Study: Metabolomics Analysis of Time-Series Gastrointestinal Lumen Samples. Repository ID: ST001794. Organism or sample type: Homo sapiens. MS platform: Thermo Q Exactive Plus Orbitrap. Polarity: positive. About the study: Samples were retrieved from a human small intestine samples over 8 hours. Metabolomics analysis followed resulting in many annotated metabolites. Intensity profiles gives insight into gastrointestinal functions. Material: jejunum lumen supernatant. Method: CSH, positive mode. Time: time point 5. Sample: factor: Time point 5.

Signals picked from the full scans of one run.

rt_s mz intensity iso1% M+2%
544 215.1058 1.2e5 - -
544 218.1521 1.1e5 - -
544 172.1339 1.0e5 - -
545 903.6651 1.4e5 - -
546 887.6921 3.2e5 52 -
546 158.0199 1.2e5 - -
546 913.6724 2.0e5 - -
546 160.0149 1.3e5 - -
546 128.9539 1.1e5 - -
546 140.9972 1.0e5 - -
547 897.6981 5.6e5 67 22
547 214.0354 6.6e5 - -
547 892.7422 2.8e5 50 17
547 304.2621 1.5e5 - -
548 210.0591 1.5e5 - -
548 381.2992 9.7e4 - -
548 914.6742 1.3e5 - -
548 196.2196 1.0e5 - -
549 197.1682 1.0e5 - -
549 158.0353 1.2e5 - -
550 196.1807 1.5e5 - -
550 214.1506 4.8e5 - -
550 566.8903 1.3e5 - -
551 734.8255 1.0e5 - -
551 214.0372 2.9e5 - -
553 600.8465 1.0e5 - -
553 196.1802 1.5e5 - -
553 140.9978 9.8e4 - -
555 744.8543 1.3e5 - -
555 702.8658 1.2e5 - -
555 431.2397 1.0e5 - -
555 352.2472 1.3e5 - -
556 214.1447 5.8e5 - -
556 430.2450 3.7e5 - -
556 462.8747 1.2e5 - -
556 304.2622 1.5e5 - -
556 264.9296 1.1e5 - -
556 198.1343 1.0e5 - -
557 196.1809 1.7e5 - -
559 200.1927 1.9e5 - -
559 196.1597 1.7e5 - -
559 196.2222 1.1e5 - -
559 135.1020 5.8e5 - -
559 214.1128 1.5e5 - -
559 214.0645 1.2e5 - -
560 214.9574 1.4e5 - -
561 142.1595 1.4e5 - -
561 469.3303 1.2e5 - -
561 214.0611 1.1e5 - -
561 125.9867 1.0e5 - -
562 180.1602 1.4e5 - -
564 804.5498 3.7e5 - -
564 214.0677 2.3e5 - -
564 214.1174 1.7e5 - -
564 401.3747 1.0e5 - -
564 744.8539 1.4e5 - -
564 321.2608 1.2e5 - -
564 227.9560 1.1e5 - -
564 186.0448 1.1e5 - -
564 197.1682 1.1e5 - -
565 192.1391 2.0e5 - -
565 215.1058 1.2e5 - -
566 158.0199 1.5e5 - -
566 546.8330 1.6e5 - -
566 217.0983 1.0e5 - -
566 199.1815 9.8e4 - -
567 214.1127 2.1e5 - -
567 803.5465 7.1e5 - -
567 196.1619 1.2e5 - -
567 786.8420 1.0e5 - -
568 766.6525 2.5e5 - -
568 702.8661 1.1e5 - -
568 214.9528 1.0e5 - -
568 787.5818 1.9e5 58 -
568 626.3506 1.4e5 - -
568 213.2331 1.1e5 - -
569 214.1061 4.8e5 - -
569 534.8743 1.7e5 - -
569 534.4532 1.2e5 - -
569 214.0644 1.4e5 - -
570 214.0329 7.5e5 - -
570 771.6081 4.0e5 60 -
570 767.6551 1.7e5 - -
570 874.7001 1.2e5 - -
571 915.6863 1.3e5 43 -
571 524.8458 1.1e5 - -
572 885.6767 7.0e5 63 25
572 899.7136 4.3e5 64 11
572 880.7226 4.2e5 64 22
572 873.6971 2.4e5 - -
572 908.7502 2.2e5 57 -
572 214.1168 1.8e5 - -
572 950.7982 1.5e5 - -
572 894.7572 1.4e5 89 -
572 160.0150 1.3e5 - -
572 215.1058 1.1e5 - -
572 196.1809 1.7e5 - -
572 281.2682 1.3e5 - -
573 128.9540 1.2e5 - -
573 140.9978 1.0e5 - -
573 196.2201 9.9e4 - -
573 214.0301 4.9e5 - -
573 214.1095 3.3e5 - -
573 666.8384 1.1e5 - -
573 158.0632 9.9e4 - -
574 297.2630 1.6e5 - -
575 214.9571 1.7e5 - -
575 213.2287 1.7e5 - -
575 775.6753 1.0e5 - -
575 792.6557 5.9e5 37 15
575 799.7576 3.1e5 48 -
575 841.8047 2.7e5 44 -
575 770.7193 1.1e5 - -
575 198.1775 3.2e5 - -
575 855.8210 1.7e5 68 -
575 1166.9595 1.4e5 62 -
576 140.9977 9.9e4 - -
577 125.1078 5.9e5 - -
577 196.1598 1.7e5 - -
577 712.8378 1.2e5 - -
578 210.0592 1.3e5 - -
578 228.2335 1.0e5 - -
579 214.1496 7.1e5 - -
579 213.2286 1.5e5 - -
579 422.3280 1.3e5 - -
579 158.0199 1.2e5 - -
579 214.0713 3.9e5 - -
579 159.0272 1.7e5 - -
579 431.2393 1.1e5 - -
579 626.3508 1.0e5 - -
579 167.0346 9.8e4 - -
580 214.0305 6.1e5 - -
580 761.6443 1.5e5 - -
580 213.1918 1.0e5 - -
580 415.2740 4.3e5 - -
580 140.0687 1.5e5 - -
580 561.5602 1.3e5 - -
580 805.5516 1.1e5 - -
580 196.1214 9.9e4 - -
580 173.0791 2.5e5 - -
580 469.3305 1.3e5 - -
580 178.1234 9.9e4 - -
580 196.2219 9.8e4 - -
581 140.9976 1.3e5 - -
581 291.2441 1.3e5 - -
581 187.1269 9.8e4 - -
582 158.0353 1.3e5 - -
582 196.1195 1.1e5 - -
582 214.1448 5.6e5 - -
582 198.1342 1.0e5 - -
583 217.0987 1.2e5 - -
583 359.3283 1.0e5 - -
584 372.0479 9.7e4 - -
585 214.0679 1.7e5 - -
585 214.9586 1.7e5 - -
585 213.2283 1.9e5 - -
585 158.0199 1.2e5 - -
585 431.9188 1.1e5 - -
585 140.9978 1.2e5 - -
586 196.1594 1.5e5 - -
586 198.1775 2.7e5 - -
586 214.1195 1.4e5 - -
586 264.9297 1.1e5 - -
587 142.0043 4.4e5 - -
587 214.0373 2.7e5 - -
588 140.9972 1.0e5 - -
588 422.8833 1.9e5 - -
589 214.1095 3.0e5 - -
589 214.0645 1.6e5 - -
590 214.1442 4.6e5 - -
590 214.9533 1.3e5 - -
592 693.5605 2.4e5 44 -
592 875.7136 1.8e5 64 -
592 214.1128 1.7e5 - -
592 236.1684 1.7e5 - -
592 350.2553 1.5e5 - -
593 709.5335 1.1e5 - -
593 214.9576 1.6e5 - -
594 626.3507 1.3e5 - -
594 710.5354 1.1e5 - -
594 372.0478 1.0e5 - -
594 214.1061 5.0e5 - -
594 410.8577 2.0e5 - -
594 901.7282 1.6e5 83 -
595 214.0643 1.4e5 - -
595 214.1206 1.2e5 - -
595 220.1684 1.0e5 - -
596 352.2472 1.3e5 - -
596 241.2229 1.1e5 - -
596 158.0351 1.3e5 - -
596 844.8000 1.1e5 - -
597 214.0603 1.4e5 - -
598 666.8376 1.1e5 - -
598 215.1058 1.3e5 - -
598 140.9976 1.0e5 - -
599 447.9055 1.0e5 - -
600 198.9575 1.1e5 - -
600 422.3281 1.1e5 - -
600 214.1129 1.9e5 - -
601 232.1150 1.5e5 - -
